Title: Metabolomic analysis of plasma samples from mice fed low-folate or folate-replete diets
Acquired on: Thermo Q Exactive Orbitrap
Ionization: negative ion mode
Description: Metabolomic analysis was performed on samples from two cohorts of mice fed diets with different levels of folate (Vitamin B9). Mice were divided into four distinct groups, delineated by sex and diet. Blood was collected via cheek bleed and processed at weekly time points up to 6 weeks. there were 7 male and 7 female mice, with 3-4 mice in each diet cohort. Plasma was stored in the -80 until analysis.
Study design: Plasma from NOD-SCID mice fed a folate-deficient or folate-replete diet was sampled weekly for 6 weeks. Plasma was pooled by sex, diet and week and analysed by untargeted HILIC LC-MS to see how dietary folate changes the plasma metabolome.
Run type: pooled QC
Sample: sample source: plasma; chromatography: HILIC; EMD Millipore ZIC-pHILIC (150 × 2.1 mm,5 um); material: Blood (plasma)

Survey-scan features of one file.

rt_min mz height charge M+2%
1.58 277.720 5.3e4 - -
1.58 91.178 4.5e4 - -
1.58 434.310 4.1e4 - -
1.58 529.427 4.0e4 - -
1.58 714.512 3.9e4 - -
1.58 365.344 3.3e4 - -
1.58 574.455 3.1e4 - -
1.58 456.275 2.4e4 - -
1.60 312.291 1.2e5 - -
1.60 841.550 9.4e4 - -
1.60 746.517 9.1e4 1 -
1.60 757.564 7.6e4 - -
1.60 284.260 6.9e4 - -
1.60 774.548 6.4e4 - -
1.60 890.559 5.6e4 1 -
1.60 93.732 5.4e4 - -
1.60 618.481 5.2e4 - -
1.60 795.564 4.8e4 - -
1.60 96.735 4.7e4 - -
1.60 626.275 4.6e4 - -
1.60 741.531 4.4e4 - -
1.60 96.399 4.4e4 - -
1.60 447.065 4.0e4 - -
1.60 533.458 3.7e4 - -
1.60 266.226 3.4e4 - -
1.60 805.562 3.1e4 - -
1.62 311.296 1.2e5 - -
1.62 355.265 9.0e4 - -
1.62 738.511 8.5e4 1 -
1.62 790.545 7.1e4 1 -
1.62 695.469 6.6e4 - -
1.62 501.396 6.5e4 - -
1.62 740.527 5.7e4 - -
1.62 836.549 5.1e4 - -
1.62 282.281 4.9e4 - -
1.62 577.486 4.6e4 - -
1.62 561.491 4.3e4 - -
1.62 503.412 4.0e4 - -
1.62 288.239 3.8e4 - -
1.62 776.564 3.7e4 - -
1.62 203.869 3.6e4 - -
1.62 818.591 3.3e4 - -
1.64 91.066 1.1e5 - -
1.64 93.621 1.0e5 - -
1.64 832.577 8.8e4 - -
1.64 96.288 8.4e4 - -
1.64 723.498 8.3e4 1 -
1.64 726.517 7.9e4 - -
1.64 823.586 7.5e4 - -
1.64 722.490 7.3e4 - -
1.64 788.552 6.4e4 - -
1.64 499.381 5.6e4 - -
1.64 239.093 5.1e4 - -
1.64 808.590 5.1e4 - -
1.64 419.258 4.6e4 - -
1.64 287.231 4.3e4 - -
1.64 871.543 4.2e4 - -
1.64 224.179 3.8e4 - -
1.64 353.201 3.8e4 - -
1.64 912.574 3.8e4 - -
1.64 93.956 3.2e4 - -
1.66 893.581 1.3e5 - -
1.66 309.174 7.3e4 - -
1.66 337.312 6.0e4 - -
1.66 388.156 6.0e4 - -
1.66 864.545 5.8e4 1 -
1.66 93.845 5.7e4 - -
1.66 575.471 5.4e4 - -
1.66 226.182 4.9e4 - -
1.66 93.619 3.5e4 - -
1.66 313.295 3.2e4 - -
1.68 313.079 1.2e5 - -
1.68 742.543 1.2e5 1 -
1.68 780.559 9.5e4 1 -
1.68 792.545 8.2e4 - -
1.68 295.265 8.0e4 - -
1.68 250.195 7.0e4 - -
1.68 90.952 6.7e4 - -
1.68 722.518 6.6e4 - -
1.68 367.287 6.6e4 - -
1.68 750.551 6.1e4 - -
1.68 784.591 5.9e4 1 -
1.68 297.281 4.7e4 - -
1.68 745.481 3.7e4 - -
1.68 198.866 3.2e4 - -
1.68 430.378 3.2e4 - -
1.68 96.847 3.0e4 - -
1.70 310.284 1.3e5 - -
1.70 725.515 1.1e5 - -
1.70 94.069 1.1e5 - -
1.70 445.334 1.1e5 - -
1.70 507.274 9.3e4 - -
1.70 721.483 9.0e4 - -
1.70 761.551 8.9e4 1 -
1.70 275.202 8.5e4 - -
1.70 673.485 7.0e4 - -
1.70 91.178 6.7e4 - -
1.70 778.580 5.9e4 - -
1.70 449.365 5.3e4 - -
1.70 696.474 5.3e4 - -
1.70 421.227 5.1e4 - -
1.70 112.041 4.7e4 - -
1.70 750.520 4.6e4 - -
1.70 471.349 4.1e4 - -
1.70 132.930 3.7e4 - -
1.70 260.130 3.6e4 - -
1.70 91.064 3.3e4 - -
1.72 169.834 9.9e4 - -
1.72 447.135 9.8e4 - -
1.72 278.250 9.2e4 - -
1.72 447.349 8.7e4 - -
1.72 265.218 8.5e4 - -
1.72 167.837 7.6e4 - -
1.72 473.365 7.1e4 - -
1.72 239.202 6.5e4 - -
1.72 171.832 6.0e4 - -
1.72 319.229 5.5e4 - -
1.72 616.474 5.4e4 - -
1.72 419.318 5.1e4 - -
1.72 222.163 5.0e4 - -
1.72 719.470 4.8e4 - -
1.72 94.982 4.8e4 - -
1.72 860.609 4.1e4 - -
1.72 70.314 4.0e4 - -
1.72 194.119 3.8e4 - -
1.72 727.524 3.7e4 - -
1.72 475.380 3.5e4 - -
1.74 297.048 1.1e5 - -
1.74 213.186 1.0e5 - -
1.74 700.504 8.6e4 - -
1.74 794.561 8.2e4 - -
1.74 265.157 6.9e4 - -
1.74 443.318 6.6e4 - -
1.74 758.575 5.7e4 - -
1.74 94.180 5.4e4 - -
1.74 608.358 4.8e4 - -
1.74 816.581 4.2e4 - -
1.74 279.109 4.1e4 - -
1.74 281.123 4.1e4 - -
1.74 332.269 3.8e4 - -
1.74 833.579 3.6e4 - -
1.74 265.181 3.4e4 - -
1.74 91.289 3.3e4 - -
1.74 294.172 3.1e4 - -
1.76 277.145 1.3e5 - -
1.76 373.046 1.1e5 - -
1.76 381.204 8.9e4 - -
1.76 638.405 7.1e4 - -
1.76 240.060 7.0e4 - -
1.76 630.340 6.4e4 - -
1.76 224.028 6.3e4 - -
1.76 155.072 5.7e4 - -
1.76 417.302 5.1e4 - -
1.76 310.130 4.8e4 - -
1.76 296.260 4.4e4 - -
1.76 335.060 4.0e4 - -
1.76 523.361 3.7e4 - -
1.76 236.179 3.6e4 - -
1.76 269.132 3.6e4 - -
1.76 114.020 3.0e4 - -
1.78 249.186 9.2e4 - -
1.78 267.197 7.2e4 - -
1.78 209.155 6.5e4 - -
1.78 314.271 6.4e4 - -
1.78 235.122 5.9e4 - -
1.78 81.046 5.8e4 - -
1.78 255.126 5.7e4 - -
1.78 270.253 5.6e4 - -
1.78 293.213 5.2e4 - -
1.78 599.322 3.5e4 - -
1.78 129.020 3.4e4 - -
1.78 749.516 3.3e4 - -
1.80 342.229 1.2e5 - -
1.80 577.377 1.1e5 - -
1.80 241.073 7.6e4 - -
1.80 241.057 5.1e4 - -
1.80 227.197 4.9e4 - -
1.80 291.037 4.9e4 - -
1.80 94.180 4.8e4 - -
1.80 329.672 4.0e4 - -
1.80 153.092 4.0e4 - -
1.80 283.192 3.9e4 - -
1.80 598.374 2.8e4 - -
1.82 463.284 1.3e5 - -
1.82 438.272 1.3e5 - -
1.82 197.155 1.3e5 - -
1.82 481.237 1.1e5 - -
1.82 579.392 1.1e5 - -
1.82 461.268 1.0e5 - -
1.82 313.239 1.0e5 - -
1.82 570.343 6.8e4 - -
1.82 243.197 5.9e4 - -
1.82 610.376 5.9e4 - -
1.82 871.661 4.1e4 - -
1.82 225.026 4.0e4 - -
1.82 371.067 3.7e4 - -
1.82 235.134 3.5e4 - -
1.82 145.051 2.5e4 - -
1.84 195.139 1.2e5 - -
1.84 478.295 1.1e5 1 -
